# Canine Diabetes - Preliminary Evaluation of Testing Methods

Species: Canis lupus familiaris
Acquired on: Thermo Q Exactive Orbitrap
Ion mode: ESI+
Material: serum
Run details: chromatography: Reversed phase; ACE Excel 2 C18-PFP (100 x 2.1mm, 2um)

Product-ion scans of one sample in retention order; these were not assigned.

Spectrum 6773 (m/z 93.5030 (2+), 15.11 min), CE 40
60.850:18 71.029:100 80.034:22 95.049:23 133.728:18

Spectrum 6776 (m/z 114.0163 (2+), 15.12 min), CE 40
60.934:10 71.029:71 74.060:20 76.302:9 80.035:20 83.060:65 90.001:83 91.001:60 99.006:100 100.006:54 101.509:14 102.509:10 119.957:18 120.965:10 121.967:22 135.572:11 137.968:13

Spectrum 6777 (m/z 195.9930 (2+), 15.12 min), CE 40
51.940:20 68.943:26 84.937:20 95.049:42 102.949:51 103.956:14 119.951:14 125.964:53 143.974:19 144.983:14 149.961:45 153.959:12 155.974:100 167.069:13 167.972:15 172.977:15 178.991:22 217.637:11

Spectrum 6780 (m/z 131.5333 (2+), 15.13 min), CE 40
88.004:62 89.002:14 97.010:100 97.511:5 98.007:27 99.512:24 100.510:6 106.015:15 108.517:12 115.964:21 116.972:9 117.959:4 133.974:15

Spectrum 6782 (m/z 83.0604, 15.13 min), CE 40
56.050:78 83.060:100

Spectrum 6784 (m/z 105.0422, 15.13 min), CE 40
58.065:6 60.081:8 64.016:100 105.045:69

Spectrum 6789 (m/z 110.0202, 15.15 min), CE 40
69.045:10 71.940:7 74.997:8 84.003:8 87.004:100 88.004:43 96.010:9 97.009:79

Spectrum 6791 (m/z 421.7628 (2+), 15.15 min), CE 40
67.054:11 71.073:23 71.086:7 86.096:100 98.984:7 102.091:8 125.000:44 131.000:12 140.984:7 143.001:12 157.016:8 163.015:32 174.990:20 184.073:26 189.005:30 337.167:25 506.362:93 507.358:24

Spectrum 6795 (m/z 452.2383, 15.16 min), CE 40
59.032:14 61.011:16 75.027:12 77.042:100 79.021:34 80.896:8 91.057:14 93.037:52 272.981:7 345.835:11 452.240:75

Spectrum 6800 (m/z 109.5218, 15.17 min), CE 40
69.045:7 71.940:8 72.937:7 74.998:26 77.998:6 84.003:12 86.006:5 87.004:100 90.948:4 96.009:32 98.013:8

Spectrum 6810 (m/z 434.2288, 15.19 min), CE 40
59.031:22 61.011:25 62.990:5 73.047:12 75.026:26 77.042:100 79.021:31 86.097:18 91.058:60 93.037:64 95.016:9 100.058:7 105.073:12 116.052:5 125.000:5 184.073:7 411.213:21 434.229:6

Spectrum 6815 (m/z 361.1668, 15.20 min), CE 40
82.394:81 84.281:90 94.782:83 121.884:92 138.714:94 209.353:94 262.359:100

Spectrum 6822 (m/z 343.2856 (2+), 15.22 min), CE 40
50.324:12 51.603:9 54.020:10 82.563:11 85.767:14 86.096:25 133.685:10 184.073:100 264.268:71 287.443:12 403.553:13 467.304:14 471.140:11 495.111:15 496.515:12

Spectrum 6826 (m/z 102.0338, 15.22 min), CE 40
59.061:22 60.045:100 61.040:7 61.048:5

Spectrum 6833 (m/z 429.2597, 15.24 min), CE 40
57.070:6 69.958:4 86.096:11 112.093:5 156.819:5 165.090:7 175.019:6 175.076:4 180.218:4 223.009:5 237.749:5 301.141:5 355.302:5 429.261:100

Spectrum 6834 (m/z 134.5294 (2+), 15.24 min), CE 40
90.001:48 90.502:7 91.001:32 99.006:100 99.508:8 100.006:52 101.509:21 102.508:15 108.011:14 109.011:10 110.514:14 111.514:8 119.957:17 120.965:9 121.957:8 122.965:5 137.967:14 139.967:6

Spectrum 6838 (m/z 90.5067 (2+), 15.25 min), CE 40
61.724:82 76.060:97 162.009:87 174.053:91 177.643:100

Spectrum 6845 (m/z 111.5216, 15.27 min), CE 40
88.004:61 89.002:35 97.010:100 98.007:44 106.015:7

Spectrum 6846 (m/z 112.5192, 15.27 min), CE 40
64.888:7 83.061:16 89.002:81 98.007:100 99.006:29 107.013:9

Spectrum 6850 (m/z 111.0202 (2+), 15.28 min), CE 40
57.935:5 87.004:5 88.004:75 89.002:17 96.009:4 97.009:100 97.511:5 98.007:24 99.512:7 106.015:16 115.964:30 116.972:5 133.974:10 138.981:4 154.370:4

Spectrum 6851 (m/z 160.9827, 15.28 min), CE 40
92.084:100 108.930:45 119.061:69 120.055:87

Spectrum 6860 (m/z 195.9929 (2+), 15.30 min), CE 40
51.940:16 67.935:16 68.943:25 71.940:14 84.938:15 85.945:14 95.049:21 102.948:63 113.964:14 119.951:16 125.964:47 131.951:16 142.967:11 143.975:24 149.961:43 155.974:100 178.991:17 297.122:11

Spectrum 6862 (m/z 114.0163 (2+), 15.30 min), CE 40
71.029:71 73.076:14 74.060:61 80.035:23 83.061:23 86.297:14 90.001:54 91.001:100 99.006:96 100.006:87 102.509:14 108.180:13 119.957:28 121.967:23 137.968:15 139.967:18 188.339:16 200.097:13

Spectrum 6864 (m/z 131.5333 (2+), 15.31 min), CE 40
88.004:60 89.002:16 97.010:100 97.512:4 98.007:23 99.512:26 100.510:6 106.015:15 108.518:15 115.964:22 116.972:9 117.959:4 133.974:14 138.980:4

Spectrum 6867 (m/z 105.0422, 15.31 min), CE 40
58.065:12 60.081:9 64.016:100 96.045:7 105.045:84

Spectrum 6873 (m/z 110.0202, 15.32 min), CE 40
69.045:6 71.940:9 74.998:19 77.999:5 84.003:12 87.004:79 88.004:71 96.009:27 97.010:100 98.014:8 106.014:13

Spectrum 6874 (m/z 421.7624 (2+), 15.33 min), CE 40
71.073:26 81.070:10 86.097:100 98.984:6 102.092:8 125.000:38 131.000:21 140.985:7 143.000:10 163.016:19 169.015:6 174.990:10 184.074:29 189.006:29 337.168:22 502.326:5 506.361:68 507.362:23

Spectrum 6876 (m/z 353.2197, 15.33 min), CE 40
86.096:35 124.087:27 148.087:65 184.073:30 230.139:100

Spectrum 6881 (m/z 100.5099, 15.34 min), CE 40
59.061:24 60.045:100

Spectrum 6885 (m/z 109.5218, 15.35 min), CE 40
69.045:12 71.940:9 72.937:7 74.998:26 84.003:20 86.007:7 87.004:100 96.010:24 98.013:8

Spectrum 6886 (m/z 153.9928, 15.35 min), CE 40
79.997:5 89.002:63 90.001:18 98.007:100 99.006:20 101.011:10 107.013:10 112.018:9 117.960:24 118.968:10 119.957:5 135.970:16 137.968:4 140.976:6

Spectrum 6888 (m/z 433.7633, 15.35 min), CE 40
59.031:23 61.011:23 62.990:5 73.047:10 75.026:21 77.005:5 77.042:100 79.021:32 81.000:4 86.097:18 91.058:57 93.037:62 95.016:9 100.058:8 105.073:11 125.000:5 184.073:5 411.214:20

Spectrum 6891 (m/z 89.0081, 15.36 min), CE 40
63.944:22 70.065:100 72.049:29 72.081:28

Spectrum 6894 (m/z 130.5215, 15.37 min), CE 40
87.004:10 88.004:84 97.010:100 106.015:11 111.020:6 115.964:29 116.972:11

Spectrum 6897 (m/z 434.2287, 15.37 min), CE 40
59.031:23 61.011:25 62.990:5 73.047:10 75.026:22 77.042:100 79.021:28 86.097:14 91.058:51 93.037:59 95.016:9 100.058:7 105.073:10 125.000:4 184.073:5 411.214:18 412.215:4 434.230:5

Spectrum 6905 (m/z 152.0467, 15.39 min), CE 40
78.999:5 88.004:83 89.002:19 97.010:100 98.007:24 100.014:5 106.015:11 111.020:13 115.964:26 116.972:10 117.959:7 133.974:17 135.970:4 138.980:6

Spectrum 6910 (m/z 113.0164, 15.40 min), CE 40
57.071:13 61.000:13 88.962:11 89.002:70 98.007:100 99.006:26 107.012:14

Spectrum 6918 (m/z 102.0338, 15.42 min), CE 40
59.061:24 60.045:100 61.040:8 61.048:5

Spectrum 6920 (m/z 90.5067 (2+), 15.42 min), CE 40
50.253:41 51.211:48 52.887:39 92.075:100 121.461:46 140.893:42 172.641:47

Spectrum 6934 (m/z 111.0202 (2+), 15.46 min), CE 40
63.153:5 69.801:5 87.004:9 88.004:61 88.503:8 88.585:5 89.002:9 97.010:100 98.007:11 98.512:5 99.512:7 106.015:19 108.517:8 115.964:40 133.975:9 149.791:5 172.858:5 174.155:5

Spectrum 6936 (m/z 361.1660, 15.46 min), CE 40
106.614:97 140.985:100 142.575:90 144.203:87 158.774:100 165.284:96

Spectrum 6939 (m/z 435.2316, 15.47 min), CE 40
55.055:5 59.031:23 61.011:25 62.990:7 73.047:10 75.026:23 77.006:4 77.042:100 78.041:8 79.021:33 86.097:10 91.058:59 93.037:62 95.016:9 100.057:7 105.073:10 411.215:13 412.217:9

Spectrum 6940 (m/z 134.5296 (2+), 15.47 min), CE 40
90.001:62 91.001:29 99.006:100 99.507:6 100.006:58 101.508:24 102.509:17 108.011:20 109.011:8 110.514:14 111.514:6 113.017:7 119.957:20 120.965:7 121.957:8 137.967:15 139.967:9

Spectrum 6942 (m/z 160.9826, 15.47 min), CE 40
87.044:61 120.056:100 132.990:67 142.967:81

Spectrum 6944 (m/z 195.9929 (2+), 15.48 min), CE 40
51.940:22 67.935:20 68.943:26 84.938:25 85.946:21 95.050:28 102.948:31 103.956:14 117.240:14 125.964:61 131.951:17 143.975:59 149.961:29 155.975:100 172.978:19 178.991:26 252.128:14 331.180:14

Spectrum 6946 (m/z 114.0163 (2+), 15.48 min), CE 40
56.050:10 69.070:10 71.029:42 74.060:22 80.034:10 80.760:10 83.061:77 90.001:71 91.001:52 99.006:100 100.006:35 111.477:10 119.957:25 130.171:10 131.751:10 137.968:11

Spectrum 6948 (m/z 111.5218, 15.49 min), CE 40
88.004:78 89.002:31 97.009:100 97.886:7 98.008:33 106.015:17

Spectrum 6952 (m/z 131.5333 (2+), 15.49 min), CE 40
88.004:64 89.002:16 97.010:100 97.511:5 98.007:27 99.512:24 100.510:6 106.015:17 108.517:13 115.964:22 116.972:9 117.959:6 133.974:16 138.980:4

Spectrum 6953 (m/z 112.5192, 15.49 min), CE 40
83.060:23 89.002:52 93.943:5 97.010:6 98.007:100 99.006:8 107.012:8

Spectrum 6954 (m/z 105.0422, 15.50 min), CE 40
58.066:8 64.016:100 75.926:6 75.965:6 105.045:71

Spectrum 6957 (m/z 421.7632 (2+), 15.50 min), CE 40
71.073:30 71.086:8 86.097:100 102.092:10 116.985:8 125.000:39 131.000:23 140.984:8 143.000:19 155.000:11 163.015:34 169.016:11 174.990:21 184.073:43 189.005:24 337.168:22 506.362:85 507.362:28

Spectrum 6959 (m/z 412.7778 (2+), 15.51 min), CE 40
57.642:51 73.430:51 86.096:100 94.968:54 220.499:51 319.194:68 324.375:54 337.203:100 506.360:90 825.755:71

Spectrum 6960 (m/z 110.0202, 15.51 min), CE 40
69.045:11 71.940:7 74.998:20 84.003:11 87.004:73 88.004:65 96.009:19 97.010:100 98.014:9 106.015:15

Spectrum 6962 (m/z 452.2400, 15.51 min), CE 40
59.032:9 61.011:9 75.026:6 77.042:100 79.021:20 91.058:27 93.037:47 105.074:6 179.076:6 452.240:79

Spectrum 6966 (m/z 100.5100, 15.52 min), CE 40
59.061:26 60.045:100

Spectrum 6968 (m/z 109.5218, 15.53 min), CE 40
69.045:9 71.940:8 72.937:8 74.998:29 84.003:19 87.004:100 96.009:27 98.014:16

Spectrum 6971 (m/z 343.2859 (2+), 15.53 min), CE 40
86.096:68 110.707:15 125.000:23 161.430:14 184.073:100 198.873:13 222.523:17 246.384:14 264.267:32

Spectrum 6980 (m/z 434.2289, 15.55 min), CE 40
59.031:24 61.011:25 62.990:5 73.047:10 75.026:26 77.005:5 77.042:100 79.021:28 86.097:15 91.058:60 93.037:62 95.016:9 100.058:8 105.073:10 125.000:5 184.073:5 411.215:19 434.230:5

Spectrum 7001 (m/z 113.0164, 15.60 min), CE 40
50.032:12 89.002:49 98.007:100 99.006:26 107.013:16

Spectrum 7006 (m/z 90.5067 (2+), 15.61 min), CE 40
77.085:42 85.871:38 92.076:100 144.684:39 154.022:42 154.869:50

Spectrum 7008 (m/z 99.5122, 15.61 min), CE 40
56.050:100 57.045:49 58.029:28 58.065:47 72.044:79 82.065:32 83.086:31

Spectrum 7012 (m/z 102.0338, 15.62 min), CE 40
59.061:25 60.045:100 61.040:8 61.048:5

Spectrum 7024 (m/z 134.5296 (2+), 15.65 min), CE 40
90.001:62 91.001:32 99.006:100 99.508:5 100.006:52 101.509:24 102.508:18 108.011:11 109.011:7 110.514:13 111.514:5 113.017:5 119.957:16 120.965:8 121.957:10 137.968:14 139.967:8 142.973:4

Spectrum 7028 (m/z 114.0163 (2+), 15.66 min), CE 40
54.034:19 54.373:13 62.929:13 71.029:50 72.081:12 73.076:13 74.060:41 80.034:25 83.061:100 90.001:78 91.001:48 92.000:13 99.006:93 99.508:13 100.006:52 121.957:17 121.966:19 137.968:17

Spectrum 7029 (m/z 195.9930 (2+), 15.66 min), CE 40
51.940:31 67.935:15 68.943:52 71.940:18 85.946:12 97.190:13 102.822:12 102.948:73 103.955:15 125.964:57 143.975:27 149.961:17 155.974:100 172.978:17 178.991:20

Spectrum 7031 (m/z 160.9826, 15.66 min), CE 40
53.963:65 79.892:83 120.056:100

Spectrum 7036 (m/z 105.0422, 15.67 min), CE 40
64.016:100 85.011:6 105.045:75

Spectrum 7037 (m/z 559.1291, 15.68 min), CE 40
63.928:5 91.057:12 122.078:5 559.127:100

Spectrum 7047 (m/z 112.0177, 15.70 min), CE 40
74.975:11 88.004:28 89.002:94 90.000:14 97.009:91 98.007:100

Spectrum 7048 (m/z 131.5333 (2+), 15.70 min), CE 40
88.004:62 89.002:13 97.010:100 98.007:24 99.512:25 100.510:5 106.015:17 108.517:12 115.964:22 116.972:9 117.959:5 133.974:15 138.980:5

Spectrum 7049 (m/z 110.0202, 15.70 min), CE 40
74.998:15 84.003:13 87.004:100 88.004:62 97.010:85 106.014:8

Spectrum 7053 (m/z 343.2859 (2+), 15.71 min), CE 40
86.096:25 119.368:18 125.000:42 129.198:21 184.073:100 240.112:19 264.268:80 337.683:19 656.139:23

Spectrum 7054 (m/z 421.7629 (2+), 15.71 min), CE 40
67.054:7 71.073:18 71.086:7 81.070:8 86.096:100 98.984:6 125.000:29 131.000:14 140.984:20 142.999:9 163.015:28 174.990:15 184.074:31 189.005:31 203.020:8 337.168:20 506.362:77 507.362:18

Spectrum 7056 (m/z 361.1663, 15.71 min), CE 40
56.063:66 69.940:57 80.032:63 140.984:100 299.092:70
